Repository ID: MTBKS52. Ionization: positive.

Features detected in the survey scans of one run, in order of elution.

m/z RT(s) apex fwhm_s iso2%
526.537 876 1.5e1 4 -
621.611 876 1.3e1 3 -
502.225 876 1.1e1 5 -
244.886 876 1.1e1 8 -
839.526 877 1.4e1 3 -
544.511 877 9.8e0 3 -
115.965 877 2.3e1 2 -
556.581 877 8.8e0 4 -
641.109 878 2.2e1 6 -
284.914 878 2.0e1 9 -
520.476 878 1.4e1 8 -
511.225 878 1.3e1 4 -
117.963 878 1.0e1 6 -
269.101 878 9.1e0 3 -
270.603 879 3.0e1 19 -
245.888 879 2.0e1 4 -
1022.466 879 9.1e0 4 -
138.980 879 1.4e1 5 -
146.984 879 9.4e0 6 -
408.371 879 9.1e0 4 -
537.500 879 8.9e0 7 -
271.095 880 4.5e1 9 -
578.192 880 1.6e1 6 -
291.114 880 1.2e1 12 -
965.552 880 2.4e1 10 -
654.338 880 1.9e1 4 -
542.185 880 1.8e1 8 -
817.526 881 2.8e1 2 -
596.607 881 1.2e1 8 -
644.613 881 8.1e0 3 -
433.238 881 2.1e1 9 -
241.891 882 2.0e1 15 -
731.444 882 1.5e1 4 -
156.991 882 1.5e1 5 -
534.503 882 1.4e1 6 -
662.644 882 1.1e1 5 -
112.087 882 9.1e0 4 -
466.441 882 2.0e1 5 -
548.508 882 1.2e1 5 -
834.539 882 1.1e1 3 -
484.367 882 1.1e1 5 -
540.196 883 3.9e1 12 -
145.955 883 2.5e1 9 -
142.994 883 2.2e1 10 -
552.543 883 1.9e1 4 -
302.987 883 1.9e1 7 -
875.423 883 1.3e1 4 -
538.204 883 1.2e1 5 -
568.557 883 1.1e1 5 -
137.963 883 1.1e1 6 -
511.228 883 1.0e1 5 -
312.260 883 3.2e1 7 -
566.563 883 2.1e1 3 -
594.586 883 1.5e1 7 -
660.646 883 1.3e1 6 -
618.614 883 1.2e1 4 -
547.493 883 1.0e1 5 -
286.915 884 1.7e1 5 -
498.495 884 1.3e1 5 -
579.566 884 1.1e1 4 -
604.598 884 1.0e1 4 -
685.133 884 2.1e1 11 -
1021.463 884 1.9e1 7 -
596.614 884 1.2e1 4 -
483.473 884 1.1e1 4 -
610.624 884 1.0e1 5 -
137.968 884 1.0e1 11 -
313.272 885 3.7e1 5 -
271.099 885 3.4e1 10 -
536.513 885 1.7e1 9 -
269.098 885 1.7e1 8 -
538.530 885 1.6e1 3 -
543.205 885 1.4e1 7 -
646.635 885 1.0e1 4 -
590.556 885 1.7e1 4 -
537.190 886 2.3e1 10 -
563.529 886 1.3e1 3 -
313.910 886 1.3e1 8 -
302.980 886 2.4e1 6 -
606.585 886 1.6e1 4 -
622.632 886 1.1e1 6 -
312.264 887 2.6e1 4 -
518.478 887 1.6e1 5 -
636.639 887 1.6e1 11 -
534.503 887 2.1e1 3 -
618.594 887 1.6e1 2 -
522.508 888 2.2e1 3 -
646.625 888 2.2e1 7 -
637.329 888 2.0e1 3 -
620.616 888 1.8e1 5 -
506.470 888 1.8e1 4 -
246.886 888 9.1e0 4 -
639.126 888 2.5e1 7 -
538.544 888 2.1e1 8 -
875.435 888 1.6e1 5 -
256.922 888 1.3e1 6 -
606.595 889 1.6e1 3 -
621.618 889 1.5e1 6 -
546.514 889 1.1e1 4 -
549.523 889 1.0e1 4 -
182.967 889 3.3e1 11 -
492.461 889 1.5e1 8 -
632.621 889 1.3e1 3 -
291.612 889 1.3e1 8 -
602.564 889 1.0e1 5 -
874.450 890 1.9e1 6 -
480.464 890 1.6e1 4 -
512.528 890 1.6e1 3 -
927.246 890 1.2e1 5 -
352.325 890 1.1e1 5 -
575.527 890 8.1e0 7 -
672.650 890 8.1e0 6 -
467.278 890 2.8e1 3 -
113.966 890 1.0e1 3 -
514.549 890 9.1e0 4 -
550.531 891 2.4e1 5 -
302.985 891 1.9e1 4 -
543.190 891 1.4e1 8 -
521.488 891 1.3e1 6 -
567.566 891 1.2e1 8 -
502.449 891 8.2e0 5 -
623.650 891 8.1e0 5 -
241.887 891 2.4e1 4 -
506.255 891 2.0e1 8 -
618.613 891 1.9e1 3 -
144.988 892 2.5e1 5 -
835.552 892 1.2e1 6 -
593.575 892 1.1e1 9 -
604.579 892 2.2e1 4 -
453.775 892 1.9e1 7 -
576.557 892 1.5e1 4 -
610.630 892 1.3e1 9 -
145.959 893 3.1e1 10 -
592.581 893 1.9e1 10 -
117.967 893 1.4e1 4 -
537.519 893 9.1e0 3 -
516.458 893 9.1e0 6 -
186.985 893 4.3e1 18 -
282.283 893 3.8e1 5 -
536.524 893 2.9e1 8 -
580.574 893 2.2e1 6 -
524.520 893 2.1e1 9 -
594.606 893 1.6e1 4 -
632.613 893 1.6e1 4 -
565.561 893 1.5e1 4 -
113.970 893 1.5e1 6 -
526.539 893 1.5e1 8 -
603.567 893 1.0e1 4 -
619.592 893 9.1e0 7 -
541.199 894 4.4e1 8 -
564.557 894 2.4e1 11 -
482.463 894 2.3e1 5 -
834.558 894 2.1e1 6 -
466.440 894 1.8e1 2 -
649.636 894 1.2e1 7 -
185.995 894 1.1e1 6 -
223.992 894 3.0e1 5 -
256.915 894 1.4e1 4 -
538.198 894 1.0e1 5 -
492.452 895 1.4e1 4 -
581.589 895 1.3e1 6 -
598.504 895 1.0e1 4 -
562.540 895 2.3e1 3 -
674.653 895 1.3e1 4 -
690.698 895 1.1e1 5 -
624.665 895 9.1e0 5 -
817.520 896 2.1e1 7 -
578.573 896 1.9e1 4 -
648.629 896 1.6e1 5 -
688.667 896 1.2e1 3 -
464.434 896 9.1e0 3 -
530.475 896 9.1e0 2 -
508.496 897 2.0e1 5 -
550.528 897 1.9e1 3 -
634.625 897 1.8e1 8 -
558.514 897 1.8e1 5 -
575.539 897 1.4e1 8 -
662.651 897 1.4e1 5 -
532.485 897 1.4e1 6 -
543.210 897 1.4e1 7 -
302.986 897 1.6e1 5 -
676.682 897 1.3e1 8 -
523.500 897 1.3e1 3 -
113.519 897 1.1e1 4 -
215.891 897 1.0e1 6 -
548.521 898 2.8e1 8 -
510.507 898 2.5e1 11 -
453.785 898 1.6e1 5 -
642.609 898 1.0e1 6 -
137.970 898 9.1e0 4 -
538.535 898 3.0e1 6 -
554.560 898 2.4e1 4 -
496.490 898 2.3e1 7 -
686.651 898 1.9e1 4 -
616.586 898 1.4e1 7 -
565.541 898 1.2e1 3 -
631.600 898 1.0e1 5 -
145.962 899 3.5e1 8 -
507.275 899 2.9e1 4 -
534.504 899 2.6e1 7 -
